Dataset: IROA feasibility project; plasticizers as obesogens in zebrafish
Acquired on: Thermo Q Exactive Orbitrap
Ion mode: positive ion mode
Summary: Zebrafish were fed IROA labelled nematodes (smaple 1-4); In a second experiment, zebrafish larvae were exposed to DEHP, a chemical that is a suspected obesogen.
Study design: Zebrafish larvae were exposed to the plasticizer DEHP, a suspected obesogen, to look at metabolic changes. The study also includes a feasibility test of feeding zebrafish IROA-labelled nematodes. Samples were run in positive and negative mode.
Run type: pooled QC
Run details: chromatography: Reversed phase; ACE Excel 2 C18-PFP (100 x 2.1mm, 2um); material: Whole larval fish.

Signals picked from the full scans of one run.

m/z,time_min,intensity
144.982,0.06,3.9e6
146.980,0.06,1.8e6
434.230,0.06,1.2e7
77.999,0.06,5.9e6
172.956,0.06,3.3e6
74.096,0.06,1.6e6
101.071,0.06,2.4e6
110.020,0.07,2.3e8
89.507,0.07,6.8e7
111.020,0.07,3.6e7
109.522,0.07,2.2e7
110.521,0.07,2.2e7
112.018,0.07,1.5e7
109.023,0.07,1.4e7
99.013,0.07,1.4e7
89.008,0.07,6.9e6
90.507,0.07,4.9e6
88.509,0.07,4.1e6
90.008,0.07,3.7e6
113.017,0.07,2.3e6
91.505,0.07,1.8e6
186.980,0.07,1.8e6
111.518,0.07,1.6e6
98.512,0.07,2.2e8
182.984,0.07,5.0e7
141.958,0.07,3.6e7
98.014,0.07,2.7e7
90.526,0.07,1.8e7
99.512,0.07,1.6e7
113.963,0.07,1.5e7
97.515,0.07,1.4e7
102.034,0.07,1.2e7
100.510,0.07,6.8e6
154.990,0.07,6.4e6
81.521,0.07,5.4e6
181.988,0.07,5.1e6
140.961,0.07,4.6e6
159.969,0.07,3.9e6
180.990,0.07,2.8e6
167.012,0.07,2.6e6
287.888,0.07,2.4e6
112.967,0.07,2.3e6
139.963,0.07,2.2e6
87.004,0.07,2.0e6
171.992,0.08,1.9e6
130.966,0.08,1.9e6
158.961,0.08,2.3e6
105.003,0.59,1.9e6
169.045,0.59,1.6e6
99.531,0.60,1.2e7
82.014,0.60,1.5e6
151.035,0.60,3.3e7
130.017,0.60,7.8e6
129.019,0.60,6.2e6
88.023,0.60,4.9e6
146.029,0.60,3.0e6
156.014,0.60,2.2e6
82.537,0.60,3.6e7
83.536,0.60,5.6e6
83.037,0.60,4.3e6
102.034,0.60,2.9e6
94.045,0.60,2.5e6
86.993,0.60,1.9e6
90.526,0.61,5.8e7
81.521,0.61,6.8e6
70.013,0.61,6.0e6
91.027,0.61,4.0e6
73.532,0.61,1.9e6
91.542,0.61,1.5e6
128.019,0.61,5.2e7
110.009,0.61,4.8e7
125.986,0.61,3.4e7
79.018,0.61,1.3e7
143.996,0.61,8.3e6
112.006,0.61,6.8e6
84.960,0.61,6.2e6
111.009,0.61,5.2e6
167.012,0.61,3.8e6
102.970,0.61,1.8e6
140.068,0.62,1.6e6
133.097,0.62,2.7e6
147.112,0.62,2.5e6
152.947,0.63,2.7e6
220.935,0.63,2.7e6
204.956,0.63,2.3e6
288.921,0.63,2.7e6
272.944,0.63,2.0e6
566.886,0.65,2.2e6
702.861,0.65,1.5e6
634.873,0.65,1.4e6
226.951,0.65,6.7e7
90.976,0.65,4.8e7
158.964,0.65,3.2e7
242.925,0.65,2.0e7
362.925,0.65,8.6e6
294.938,0.65,7.5e6
430.914,0.65,6.3e6
378.900,0.65,3.5e6
310.911,0.65,3.3e6
258.898,0.65,2.9e6
498.901,0.65,2.9e6
446.886,0.65,2.4e6
106.950,0.65,6.0e6
174.938,0.65,4.5e6
82.026,0.65,2.8e6
352.897,0.66,3.3e6
420.882,0.66,2.2e6
284.909,0.66,2.2e6
216.922,0.66,2.4e7
232.896,0.66,1.2e7
248.870,0.66,2.3e6
342.867,0.66,1.8e6
148.935,0.67,3.4e6
274.881,0.67,2.2e6
276.879,0.67,1.5e6
290.854,0.67,1.4e6
206.894,0.67,8.1e6
122.924,0.67,4.3e6
266.849,0.67,2.5e6
264.853,0.67,2.4e6
80.948,0.68,2.6e7
82.945,0.68,9.4e6
222.867,0.68,6.6e6
140.903,0.68,4.4e6
96.922,0.68,2.0e7
98.919,0.68,7.5e6
138.906,0.68,6.1e6
282.823,0.68,2.0e6
112.895,0.69,2.8e7
114.893,0.69,1.3e7
238.841,0.69,2.4e6
214.836,0.69,2.3e6
280.825,0.69,2.2e6
154.880,0.69,2.1e6
212.838,0.69,2.1e6
240.839,0.69,1.8e6
170.854,0.69,1.7e6
116.891,0.69,1.5e6
156.877,0.69,1.5e6
172.851,0.69,1.5e6
216.014,0.69,4.6e6
200.041,0.69,3.1e6
272.795,0.70,3.2e6
256.821,0.70,3.2e6
198.861,0.70,2.8e6
196.864,0.70,2.7e6
254.825,0.70,2.6e6
270.797,0.70,2.5e6
274.791,0.70,1.7e6
258.818,0.70,1.6e6
288.767,0.70,1.5e6
156.076,0.70,5.4e7
219.027,0.70,2.9e7
194.033,0.70,5.8e6
110.071,0.70,3.5e6
106.050,0.70,2.2e6
133.061,0.70,1.7e6
155.043,0.70,1.5e6
178.058,0.71,7.3e6
161.128,0.71,4.4e6
134.019,0.71,1.5e6
175.118,0.71,1.9e7
191.040,0.71,6.3e6
148.004,0.71,4.0e6
261.011,0.71,3.2e6
164.029,0.71,2.3e6
207.014,0.71,2.3e6
203.052,0.71,8.3e7
142.047,0.71,3.6e6
126.022,0.72,7.6e6
383.115,0.72,4.8e6
169.059,0.72,5.6e7
192.074,0.72,9.6e6
151.048,0.72,3.9e6
152.031,0.72,3.4e6
208.048,0.72,2.0e6
83.060,0.72,1.9e6
205.068,0.72,1.6e6
147.076,0.72,1.2e8
130.050,0.72,3.0e7
90.055,0.72,2.9e7
185.032,0.72,1.7e7
189.160,0.72,8.9e6
270.118,0.72,2.9e6
120.065,0.72,3.9e7
145.049,0.72,6.6e6
85.028,0.72,6.4e6
97.029,0.72,6.2e6
175.144,0.72,6.2e6
170.092,0.73,9.0e7
127.039,0.73,7.1e6
124.087,0.73,2.3e6
102.055,0.73,3.1e6
132.066,0.73,6.1e6
198.097,0.74,3.7e6
223.092,0.74,2.1e6
241.102,0.74,1.6e6
280.092,0.74,1.6e7
121.072,0.75,8.2e7
258.110,0.75,2.3e7
296.066,0.75,5.5e6
281.095,0.75,1.4e6
148.060,0.75,4.3e7
189.134,0.75,1.9e6
198.124,0.76,9.9e6
188.035,0.76,4.3e6
122.027,0.76,1.6e6
198.084,0.76,7.1e6
83.022,0.76,5.1e6
214.058,0.76,2.6e6
119.034,0.76,1.8e6
166.053,0.77,2.5e7
176.103,0.77,2.9e7
159.076,0.77,6.9e6
146.081,0.77,5.2e6
156.042,0.77,1.7e6
115.037,0.78,3.1e6
257.147,0.78,6.1e6
235.165,0.79,1.3e7
140.068,0.79,5.8e6
118.086,0.80,2.5e8
173.092,0.80,1.9e6
159.051,0.80,3.0e6
104.071,0.80,2.3e7
160.096,0.80,2.5e6
187.058,0.81,1.5e7
182.102,0.81,7.2e6
140.538,0.81,1.6e6
221.186,0.82,2.6e7
129.055,0.82,1.0e7
184.049,0.82,4.2e6
266.084,0.82,3.9e6
99.044,0.82,2.0e6
165.075,0.82,1.8e6
104.107,0.82,1.3e8
131.533,0.82,4.3e6
143.041,0.82,1.8e6
116.071,0.84,8.0e8
70.065,0.84,1.1e7
243.183,0.84,2.2e6
138.052,0.84,9.1e6
117.068,0.84,2.6e6
231.133,0.84,1.7e6
134.027,0.85,1.8e6
147.022,0.85,1.6e6
129.066,0.86,4.6e7
315.079,0.86,4.6e6
346.008,0.86,1.8e6
217.081,0.87,1.5e7
317.054,0.88,2.8e6
83.060,0.88,2.0e6
119.016,0.88,6.4e6
175.031,0.88,3.6e6
132.076,0.89,2.0e8
135.095,0.89,1.2e7
133.074,0.89,2.3e6
136.042,0.89,2.1e6
160.059,0.89,3.2e6
293.098,0.89,3.2e8
235.092,0.89,9.3e6
189.087,0.89,6.3e6
207.144,0.89,2.2e6
177.087,0.90,2.3e6
151.144,0.90,9.8e6
76.076,0.90,1.2e7
131.081,0.90,1.6e6
130.086,0.91,7.8e6
189.134,0.91,4.5e6
166.026,0.91,2.3e6
138.055,0.92,1.2e7
104.070,0.92,2.6e6
227.125,0.92,1.5e7
114.066,0.92,3.5e8
115.063,0.93,4.2e6
249.108,0.93,1.8e6
162.112,0.94,2.7e8
79.018,0.95,2.2e6
175.107,0.96,3.2e6
130.109,0.99,3.9e6
120.065,1.00,2.2e6
203.149,1.00,2.0e6
273.203,1.00,1.5e6
144.102,1.01,9.6e7
287.196,1.01,2.6e6
166.084,1.02,3.3e6
125.986,1.02,2.3e6
309.177,1.02,1.7e6
99.531,1.03,4.1e6
88.023,1.03,1.8e6
96.531,1.06,3.4e6
116.547,1.07,2.0e6
105.038,1.07,1.2e7
134.059,1.07,3.2e6
161.012,1.07,3.1e6
108.039,1.07,2.5e6
237.064,1.07,2.2e6
96.033,1.07,1.9e6
99.042,1.07,1.7e6
141.066,1.08,3.1e6
119.083,1.09,2.4e6
118.086,1.10,6.1e8
140.068,1.10,8.9e6
72.081,1.10,4.4e7
203.034,1.14,1.8e6
125.986,1.14,2.3e6
90.526,1.14,6.5e6
79.018,1.14,1.9e6
99.531,1.15,2.9e6
88.023,1.15,1.4e6
205.118,1.18,2.3e6
119.018,1.18,1.6e7
130.526,1.18,4.7e6
110.012,1.18,1.9e6
155.028,1.18,7.6e6
118.050,1.18,4.1e6
140.032,1.18,2.1e6
132.025,1.18,1.7e6
219.018,1.18,1.6e6
148.096,1.19,9.6e6
174.991,1.19,2.3e6
91.039,1.20,2.6e6
130.086,1.20,3.3e7
128.023,1.20,7.9e6
280.139,1.21,2.8e6
156.076,1.21,2.5e6
191.048,1.21,2.1e6
115.028,1.22,4.5e6
103.520,1.22,3.3e6
157.097,1.23,1.6e6
146.117,1.24,2.4e7
144.102,1.24,4.5e6
189.123,1.24,1.5e6
130.086,1.26,2.5e7
148.043,1.27,8.7e6
162.076,1.27,1.6e6
115.050,1.28,5.2e6
150.059,1.38,6.2e7
133.032,1.38,7.5e6
104.053,1.38,3.1e6
267.058,1.38,1.7e6
245.076,1.39,2.3e6
186.113,1.50,3.2e6
123.055,1.57,4.1e6
131.034,1.58,3.0e6
158.117,1.59,1.6e6
146.092,1.59,1.5e6
231.083,1.72,2.6e6
134.534,1.73,2.3e6
152.031,1.74,7.5e6
130.050,1.74,8.1e7
259.092,1.75,3.7e6
148.096,1.75,2.9e6
169.036,1.78,1.2e8
337.062,1.78,3.6e6
185.030,1.78,2.7e6
128.070,1.93,3.7e6
155.081,1.93,2.5e7
137.045,1.97,6.1e7
159.027,1.97,5.7e6
295.066,1.97,3.5e6
88.023,1.97,2.0e6
87.044,2.06,5.0e6
127.037,2.06,5.2e6
133.033,2.06,1.8e6
132.066,2.15,1.7e6
79.018,2.17,2.3e6
132.102,2.18,3.1e8
154.083,2.18,5.0e6
86.096,2.19,2.8e7
87.100,2.19,1.6e6
146.081,2.22,1.4e6
101.023,2.23,3.5e6
122.036,2.27,2.4e6
133.033,2.27,2.8e6
127.037,2.27,1.8e6
110.528,2.28,2.1e6
153.040,2.41,4.3e6
142.164,2.45,1.9e7
141.158,2.46,2.0e6
132.102,2.48,4.9e8
138.122,2.48,2.1e7
154.083,2.48,7.6e6
133.099,2.48,1.5e6
86.096,2.49,3.6e7
87.100,2.49,1.9e6
134.105,2.51,1.7e6
132.142,2.53,1.5e6
141.959,2.54,2.4e6
113.034,2.74,3.9e6
162.058,2.84,5.9e6
160.133,2.99,7.8e6
99.531,3.34,4.4e6
79.018,3.36,2.5e6
182.081,3.36,1.1e8
188.101,3.36,8.0e6
136.075,3.36,7.1e6
204.063,3.36,6.5e6
123.044,3.36,1.6e6
165.054,3.36,1.3e7
125.986,3.39,3.1e6
